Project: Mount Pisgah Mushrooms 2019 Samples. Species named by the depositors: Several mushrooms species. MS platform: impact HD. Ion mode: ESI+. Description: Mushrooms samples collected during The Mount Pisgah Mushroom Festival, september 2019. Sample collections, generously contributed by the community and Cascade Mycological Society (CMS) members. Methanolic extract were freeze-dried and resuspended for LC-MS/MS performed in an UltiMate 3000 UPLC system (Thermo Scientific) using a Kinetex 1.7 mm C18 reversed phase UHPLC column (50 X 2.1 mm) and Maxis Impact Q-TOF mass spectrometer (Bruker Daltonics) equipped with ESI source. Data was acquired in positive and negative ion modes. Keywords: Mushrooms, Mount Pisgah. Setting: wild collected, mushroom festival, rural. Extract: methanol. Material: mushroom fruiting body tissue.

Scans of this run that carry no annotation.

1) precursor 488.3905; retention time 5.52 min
| mass/charge | int |
| :--- | :--- |
| 236.1346 | 100 |
| 488.3918 | 78 |
| 470.3791 | 18 |
| 237.1397 | 11 |
| 423.3202 | 8 |
| 431.0724 | 5 |
| 144.0811 | 4 |
| 471.3795 | 4 |

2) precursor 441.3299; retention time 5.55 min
| mass/charge | int |
| :--- | :--- |
| 279.1983 | 100 |
| 297.2096 | 79 |
| 101.0707 | 42 |
| 321.2117 | 33 |
| 157.0812 | 32 |
| 197.1147 | 26 |
| 237.1495 | 26 |
| 209.1140 | 23 |
| 298.2126 | 22 |
| 280.2030 | 20 |
| 295.1953 | 20 |
| 159.0962 | 19 |
| 293.2119 | 19 |
| 211.1319 | 19 |

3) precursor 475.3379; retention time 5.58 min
| mass/charge | int |
| :--- | :--- |
| 473.3434 | 100 |
| 236.1343 | 44 |
| 321.2124 | 15 |
| 250.1577 | 14 |
| 423.3195 | 12 |
| 303.1996 | 11 |
| 261.1507 | 9 |
| 327.2210 | 9 |
| 107.0623 | 9 |
| 285.1755 | 8 |
| 157.0820 | 8 |
| 185.1129 | 8 |
| 235.1202 | 8 |
| 456.3607 | 7 |

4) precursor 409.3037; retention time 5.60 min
| mass/charge | int |
| :--- | :--- |
| 279.1980 | 100 |
| 280.2023 | 24 |
| 157.0808 | 23 |
| 251.1643 | 14 |
| 183.0978 | 14 |
| 211.1304 | 13 |
| 81.0424 | 13 |
| 409.3045 | 12 |
| 225.1477 | 12 |
| 209.1156 | 11 |
| 155.0656 | 11 |
| 199.1311 | 11 |
| 185.1145 | 10 |
| 159.0965 | 10 |

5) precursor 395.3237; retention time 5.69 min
| mass/charge | int |
| :--- | :--- |
| 209.1158 | 100 |
| 227.1277 | 42 |
| 377.3109 | 25 |
| 251.1652 | 21 |
| 269.1765 | 19 |
| 211.1317 | 17 |
| 210.1195 | 17 |
| 181.0818 | 16 |
| 157.0805 | 15 |
| 395.3222 | 14 |
| 378.3156 | 11 |
| 228.1306 | 10 |
| 167.0663 | 9 |
| 199.1308 | 8 |

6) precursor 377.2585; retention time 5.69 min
| mass/charge | int |
| :--- | :--- |
| 157.0806 | 100 |
| 159.0960 | 48 |
| 251.1658 | 28 |
| 211.1309 | 19 |
| 377.2570 | 18 |
| 253.1807 | 18 |
| 250.1572 | 17 |
| 158.0844 | 17 |
| 252.1730 | 15 |
| 209.1147 | 14 |
| 185.1154 | 13 |
| 149.1106 | 13 |
| 109.0760 | 12 |
| 197.1151 | 12 |

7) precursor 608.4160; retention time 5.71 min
| mass/charge | int |
| :--- | :--- |
| 377.3120 | 100 |
| 378.3166 | 38 |
| 159.0958 | 18 |
| 157.0810 | 8 |
| 191.0887 | 7 |
| 317.1956 | 6 |
| 171.0989 | 6 |
| 377.2543 | 6 |
| 161.1115 | 6 |
| 379.3145 | 6 |
| 175.0951 | 5 |
| 133.0779 | 5 |
| 253.1866 | 4 |
| 149.1133 | 4 |

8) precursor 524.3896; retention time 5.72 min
| mass/charge | int |
| :--- | :--- |
| 437.3182 | 100 |
| 438.3214 | 26 |
| 524.3896 | 24 |
| 421.3228 | 16 |
| 439.3257 | 4 |
| 422.3258 | 4 |

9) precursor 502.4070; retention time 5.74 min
| mass/charge | int |
| :--- | :--- |
| 236.1345 | 100 |
| 502.4066 | 87 |
| 484.3965 | 17 |
| 237.1376 | 10 |
| 485.3984 | 6 |
| 144.0796 | 4 |

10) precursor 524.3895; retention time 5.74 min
| mass/charge | int |
| :--- | :--- |
| 437.3179 | 100 |
| 438.3235 | 26 |
| 421.3221 | 19 |
| 524.3877 | 19 |
| 439.3238 | 4 |
| 422.3263 | 3 |

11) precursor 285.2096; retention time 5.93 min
| mass/charge | int |
| :--- | :--- |
| 161.0757 | 100 |
| 187.0935 | 96 |
| 285.2086 | 55 |
| 173.0761 | 53 |
| 159.0957 | 40 |
| 145.0793 | 38 |
| 175.0929 | 35 |
| 149.0753 | 35 |
| 123.0940 | 33 |
| 201.1105 | 32 |
| 146.0512 | 26 |
| 172.0694 | 20 |
| 121.0414 | 20 |
| 157.0810 | 20 |

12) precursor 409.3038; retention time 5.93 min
| mass/charge | int |
| :--- | :--- |
| 268.1688 | 100 |
| 409.3040 | 94 |
| 267.1627 | 50 |
| 173.0765 | 35 |
| 191.0901 | 34 |
| 269.1749 | 31 |
| 285.1702 | 25 |
| 391.2973 | 18 |
| 157.0811 | 16 |
| 209.1172 | 15 |
| 265.1476 | 15 |
| 213.1107 | 14 |
| 123.0928 | 14 |
| 214.1155 | 13 |

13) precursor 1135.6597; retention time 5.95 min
| mass/charge | int |
| :--- | :--- |
| 552.4971 | 100 |
| 553.4995 | 38 |
| 162.0562 | 13 |
| 422.0999 | 12 |
| 584.1569 | 11 |
| 1135.6592 | 9 |
| 554.5023 | 8 |
| 324.1171 | 5 |
| 973.6064 | 3 |
| 261.0244 | 3 |

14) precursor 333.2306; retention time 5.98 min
| mass/charge | int |
| :--- | :--- |
| 333.2284 | 100 |
| 109.0515 | 51 |
| 122.0580 | 17 |
| 135.0761 | 15 |
| 318.2544 | 12 |
| 249.1842 | 10 |

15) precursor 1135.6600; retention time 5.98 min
| mass/charge | int |
| :--- | :--- |
| 552.4962 | 100 |
| 553.4991 | 33 |
| 422.0994 | 12 |
| 162.0561 | 9 |
| 584.1568 | 7 |
| 1135.6570 | 7 |
| 554.5020 | 7 |
| 324.1180 | 4 |

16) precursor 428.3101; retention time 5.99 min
| mass/charge | int |
| :--- | :--- |
| 120.0568 | 100 |
| 166.0660 | 42 |
| 121.0599 | 11 |
| 149.0399 | 4 |
| 95.0598 | 4 |
| 103.0286 | 3 |

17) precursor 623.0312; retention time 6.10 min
| mass/charge | int |
| :--- | :--- |
| 623.0323 | 100 |
| 540.0030 | 80 |
| 558.0146 | 28 |
| 477.9846 | 26 |
| 475.9902 | 17 |
| 455.9821 | 14 |
| 393.9625 | 14 |
| 541.0092 | 11 |
| 413.9713 | 11 |
| 415.9678 | 9 |
| 331.9470 | 8 |
| 457.9819 | 7 |
| 289.9300 | 6 |
| 351.9502 | 5 |

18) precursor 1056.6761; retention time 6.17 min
| mass/charge | int |
| :--- | :--- |
| 570.5079 | 100 |
| 552.4960 | 63 |
| 571.5107 | 46 |
| 553.4983 | 20 |
| 280.2535 | 10 |
| 572.5174 | 9 |
| 534.4872 | 7 |
| 262.2404 | 6 |
| 163.0395 | 4 |
| 272.2485 | 4 |
| 298.2674 | 3 |
| 245.2136 | 3 |

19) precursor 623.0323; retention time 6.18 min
| mass/charge | int |
| :--- | :--- |
| 623.0317 | 100 |
| 540.0029 | 84 |
| 477.9850 | 30 |
| 558.0150 | 28 |
| 393.9620 | 17 |
| 455.9825 | 17 |
| 475.9882 | 12 |
| 415.9639 | 12 |
| 413.9709 | 11 |
| 541.0077 | 9 |
| 331.9470 | 8 |
| 351.9483 | 7 |
| 289.9306 | 5 |
| 559.0261 | 5 |

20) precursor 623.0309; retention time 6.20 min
| mass/charge | int |
| :--- | :--- |
| 623.0341 | 100 |
| 540.0035 | 92 |
| 477.9834 | 33 |
| 558.0143 | 28 |
| 455.9788 | 19 |
| 475.9902 | 19 |
| 415.9656 | 16 |
| 393.9658 | 16 |
| 413.9721 | 15 |
| 331.9419 | 9 |
| 351.9507 | 9 |
| 541.0098 | 7 |
| 457.9745 | 7 |
| 620.4568 | 6 |

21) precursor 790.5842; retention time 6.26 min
| mass/charge | int |
| :--- | :--- |
| 184.0549 | 100 |
| 590.5145 | 58 |
| 290.2372 | 46 |
| 572.5007 | 40 |
| 278.2355 | 30 |
| 703.5156 | 25 |
| 591.5187 | 21 |
| 790.5878 | 21 |
| 308.2483 | 20 |
| 300.2769 | 17 |
| 163.1254 | 16 |
| 498.3752 | 16 |
| 185.0596 | 15 |
| 236.1332 | 13 |

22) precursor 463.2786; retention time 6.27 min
| mass/charge | int |
| :--- | :--- |
| 463.2761 | 100 |
| 355.2148 | 42 |
| 356.2196 | 10 |
| 177.0388 | 6 |
| 373.2303 | 4 |
| 145.0023 | 4 |
| 171.0949 | 3 |
| 123.0594 | 3 |
| 236.1352 | 3 |
| 357.2184 | 3 |
| 139.0539 | 3 |
| 119.0619 | 3 |
| 177.0800 | 3 |

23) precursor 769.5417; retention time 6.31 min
| mass/charge | int |
| :--- | :--- |
| 481.2889 | 100 |
| 482.2941 | 70 |
| 317.2356 | 54 |
| 769.5406 | 43 |
| 483.2997 | 21 |
| 318.2383 | 12 |
| 184.0540 | 11 |
| 479.2730 | 11 |
| 480.2771 | 8 |
| 187.0190 | 6 |
| 767.5312 | 5 |
| 315.2189 | 5 |
| 272.2242 | 5 |
| 766.5444 | 5 |

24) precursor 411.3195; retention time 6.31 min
| mass/charge | int |
| :--- | :--- |
| 173.0768 | 100 |
| 191.0889 | 88 |
| 175.0934 | 22 |
| 393.3074 | 18 |
| 192.0920 | 15 |
| 174.0808 | 11 |
| 215.1258 | 8 |
| 411.3192 | 8 |
| 145.0798 | 7 |
| 213.1121 | 6 |
| 187.0931 | 5 |
| 147.0596 | 5 |
| 267.1603 | 4 |
| 394.3081 | 4 |

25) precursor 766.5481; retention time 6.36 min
| mass/charge | int |
| :--- | :--- |
| 766.5478 | 100 |
| 748.5750 | 20 |
| 749.5770 | 11 |
| 481.2875 | 7 |
| 474.3732 | 7 |
| 764.6401 | 7 |
| 317.2334 | 4 |
| 482.2964 | 4 |
| 750.5817 | 4 |
| 236.1340 | 3 |
| 184.0558 | 3 |
| 510.3383 | 2 |
| 272.2267 | 2 |
| 572.5032 | 2 |

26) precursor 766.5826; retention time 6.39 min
| mass/charge | int |
| :--- | :--- |
| 748.5751 | 100 |
| 749.5774 | 56 |
| 474.3756 | 42 |
| 481.2882 | 19 |
| 750.5844 | 14 |
| 510.3408 | 13 |
| 475.3798 | 12 |
| 482.2921 | 11 |
| 764.6447 | 10 |
| 317.2356 | 10 |
| 236.1324 | 7 |
| 492.3295 | 6 |
| 456.3652 | 6 |
| 511.3410 | 5 |

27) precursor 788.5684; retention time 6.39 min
| mass/charge | int |
| :--- | :--- |
| 184.0545 | 100 |
| 701.4965 | 39 |
| 788.5673 | 16 |
| 702.5013 | 15 |
| 786.6038 | 10 |
| 185.0570 | 7 |
| 703.5080 | 5 |
| 685.5058 | 5 |

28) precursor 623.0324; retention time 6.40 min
| mass/charge | int |
| :--- | :--- |
| 623.0323 | 100 |
| 540.0027 | 86 |
| 477.9853 | 34 |
| 558.0131 | 24 |
| 227.0219 | 18 |
| 475.9893 | 17 |
| 455.9841 | 16 |
| 393.9651 | 15 |
| 439.2989 | 13 |
| 413.9701 | 13 |
| 415.9681 | 12 |
| 194.9921 | 11 |
| 351.9494 | 8 |
| 375.2950 | 7 |

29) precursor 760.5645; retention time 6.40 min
| mass/charge | int |
| :--- | :--- |
| 184.0551 | 100 |
| 575.5017 | 85 |
| 576.5045 | 44 |
| 577.5099 | 15 |
| 598.4874 | 10 |
| 748.5762 | 9 |
| 313.2616 | 7 |
| 185.0573 | 7 |
| 239.2208 | 7 |
| 337.2611 | 6 |
| 95.0580 | 6 |
| 263.2236 | 5 |
| 137.1121 | 5 |
| 109.0782 | 5 |

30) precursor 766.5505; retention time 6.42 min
| mass/charge | int |
| :--- | :--- |
| 766.5486 | 100 |
| 481.2875 | 92 |
| 482.2957 | 42 |
| 317.2340 | 27 |
| 748.5738 | 17 |
| 764.6436 | 16 |
| 483.2986 | 8 |
| 749.5768 | 8 |
| 184.0550 | 7 |
| 474.3740 | 5 |
| 500.3891 | 4 |
| 318.2366 | 4 |
| 187.0184 | 3 |
| 475.3802 | 3 |
